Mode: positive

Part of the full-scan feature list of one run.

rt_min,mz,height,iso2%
2.56,469.761,9.2e3,-
2.56,446.260,5.3e3,-
2.56,376.015,5.1e3,-
2.56,416.424,4.9e3,-
2.56,376.213,4.8e3,-
2.56,481.223,4.8e3,-
2.57,422.242,1.6e4,-
2.57,422.494,8.7e3,-
2.57,552.262,6.7e3,-
2.57,562.327,6.4e3,-
2.57,470.273,5.4e3,-
2.57,570.262,5.3e3,-
2.57,378.207,5.2e3,-
2.57,156.041,8.1e3,-
2.57,547.756,5.8e3,-
2.58,463.910,1.3e4,-
2.58,406.728,1.1e4,-
2.58,473.247,6.9e3,-
2.58,372.217,5.6e3,-
2.58,394.879,4.8e3,-
2.58,358.197,2.2e4,-
2.58,377.547,9.8e3,-
2.58,403.193,7.5e3,-
2.58,407.237,6.4e3,-
2.58,394.710,6.3e3,-
2.58,473.448,5.7e3,-
2.59,459.994,1.3e4,-
2.59,583.283,7.3e3,-
2.59,460.240,1.4e4,-
2.59,459.987,1.2e4,-
2.59,160.984,8.4e3,-
2.59,612.978,7.4e3,-
2.59,461.267,6.0e3,-
2.59,575.304,4.8e3,-
2.60,627.997,1.6e4,-
2.60,627.831,1.5e4,-
2.60,246.170,1.3e4,-
2.60,538.430,9.6e3,-
2.60,753.393,8.8e3,-
2.60,753.193,8.7e3,-
2.60,628.335,7.6e3,-
2.60,627.663,7.3e3,-
2.60,538.576,7.0e3,-
2.60,950.282,7.0e3,-
2.60,578.803,6.7e3,-
2.60,753.589,5.9e3,-
2.60,709.793,3.3e4,-
2.60,792.072,2.8e4,-
2.60,578.302,2.8e4,-
2.60,578.430,2.4e4,-
2.60,678.927,2.3e4,-
2.60,679.355,2.2e4,-
2.60,661.205,2.2e4,-
2.60,578.558,1.9e4,-
2.60,671.063,1.9e4,-
2.60,924.683,1.7e4,-
2.60,660.487,1.6e4,-
2.60,770.400,1.6e4,-
2.60,924.879,1.4e4,-
2.60,924.473,1.3e4,-
2.60,661.350,1.3e4,-
2.60,578.677,1.2e4,-
2.60,621.196,1.1e4,-
2.60,925.080,1.0e4,-
2.60,594.186,1.0e4,-
2.60,594.561,1.0e4,-
2.60,827.753,9.9e3,-
2.60,678.779,9.5e3,-
2.60,578.054,9.2e3,-
2.60,791.741,9.1e3,-
2.60,538.282,8.8e3,-
2.60,993.701,7.6e3,-
2.60,776.893,7.3e3,-
2.60,834.413,7.1e3,-
2.60,545.289,6.5e3,-
2.60,538.138,6.4e3,-
2.60,666.344,6.4e3,-
2.60,695.358,6.2e3,-
2.60,924.272,6.0e3,-
2.60,666.192,5.7e3,-
2.60,950.695,5.5e3,-
2.60,932.463,5.1e3,-
2.60,994.098,5.0e3,-
2.60,621.070,4.8e3,-
2.61,679.067,3.4e4,-
2.61,828.090,3.2e4,-
2.61,679.209,3.2e4,-
2.61,710.223,2.9e4,-
2.61,670.924,2.4e4,-
2.61,827.924,2.4e4,-
2.61,828.421,2.2e4,-
2.61,782.574,2.2e4,-
2.61,578.182,2.1e4,-
2.61,710.366,2.0e4,-
2.61,791.910,1.9e4,-
2.61,792.419,1.8e4,-
2.61,670.778,1.7e4,-
2.61,679.494,1.5e4,-
2.61,709.650,1.5e4,-
2.61,782.405,1.5e4,-
2.61,671.208,1.4e4,-
2.61,621.449,1.3e4,-
2.61,594.315,1.3e4,-
2.61,782.910,1.2e4,-
2.61,710.508,1.1e4,-
2.61,777.056,1.0e4,-
2.61,587.307,1.0e4,-
2.61,594.435,9.9e3,-
2.61,621.572,9.7e3,-
2.61,749.387,8.6e3,-
2.61,642.623,8.4e3,-
2.61,993.298,7.7e3,-
2.61,642.332,7.5e3,-
2.61,950.482,7.5e3,-
2.61,670.638,7.1e3,-
2.61,587.062,6.9e3,-
2.61,938.882,6.6e3,-
2.61,782.238,6.1e3,-
2.61,798.399,6.0e3,-
2.61,777.388,5.9e3,-
2.61,939.084,5.7e3,-
2.61,834.251,5.7e3,-
2.61,783.232,5.6e3,-
2.61,715.647,5.2e3,-
2.61,697.501,5.1e3,-
2.61,932.271,5.1e3,-
2.61,697.361,5.1e3,-
2.61,939.281,4.9e3,-
2.61,594.065,4.9e3,-
2.61,448.189,1.5e4,-
2.61,587.185,1.1e4,-
2.61,458.311,9.9e3,-
2.61,671.350,9.2e3,-
2.61,453.738,5.0e3,-
2.61,562.302,4.7e3,-
2.62,516.288,1.6e4,-
2.62,328.221,6.3e3,-
2.62,749.552,5.7e3,-
2.62,399.523,5.5e3,-
2.62,327.211,5.1e3,-
2.62,403.893,5.1e3,-
2.62,605.324,6.9e3,-
2.62,608.313,6.1e3,-
2.62,383.228,5.8e3,-
2.62,384.708,4.7e3,-
2.63,383.896,2.6e4,-
2.63,575.341,1.6e4,-
2.63,457.048,1.0e4,-
2.63,456.647,9.6e3,-
2.63,491.603,7.8e3,-
2.63,634.317,7.0e3,-
2.63,570.552,6.9e3,-
2.63,401.234,5.5e3,-
2.63,597.318,4.6e3,-
2.63,320.123,2.2e4,-
2.63,646.770,1.2e4,-
2.63,456.850,1.2e4,-
2.63,475.988,9.7e3,-
2.63,476.242,9.3e3,-
2.63,754.232,9.0e3,-
2.63,566.053,8.9e3,-
2.63,477.255,7.8e3,-
2.63,570.806,7.3e3,-
2.63,586.341,7.2e3,-
2.63,566.176,5.6e3,-
2.63,646.338,5.1e3,-
2.64,677.639,1.1e4,-
2.64,677.499,1.0e4,-
2.64,646.486,9.7e3,-
2.64,634.309,8.4e3,-
2.64,565.807,8.3e3,-
2.64,646.914,8.2e3,-
2.64,565.929,8.1e3,-
2.64,754.396,7.7e3,-
2.64,677.353,7.6e3,-
2.64,592.939,7.4e3,-
2.64,790.242,6.2e3,-
2.64,593.061,5.6e3,-
2.64,421.747,5.1e3,-
2.64,790.074,4.9e3,-
2.64,754.567,4.7e3,-
2.64,725.397,1.4e4,-
2.64,325.836,1.3e4,-
2.64,363.205,1.3e4,-
2.64,483.940,1.3e4,-
2.64,646.633,1.2e4,-
2.64,363.456,1.0e4,-
2.64,736.383,5.7e3,-
2.65,390.802,2.7e4,-
2.65,390.605,2.5e4,-
2.65,488.253,1.9e4,-
2.65,391.005,1.7e4,-
2.65,488.001,1.6e4,-
2.65,325.674,1.1e4,-
2.65,391.204,7.8e3,-
2.65,650.336,6.4e3,-
2.65,478.265,3.4e4,-
2.65,332.216,1.8e4,-
2.65,201.123,1.1e4,-
2.65,360.211,1.1e4,-
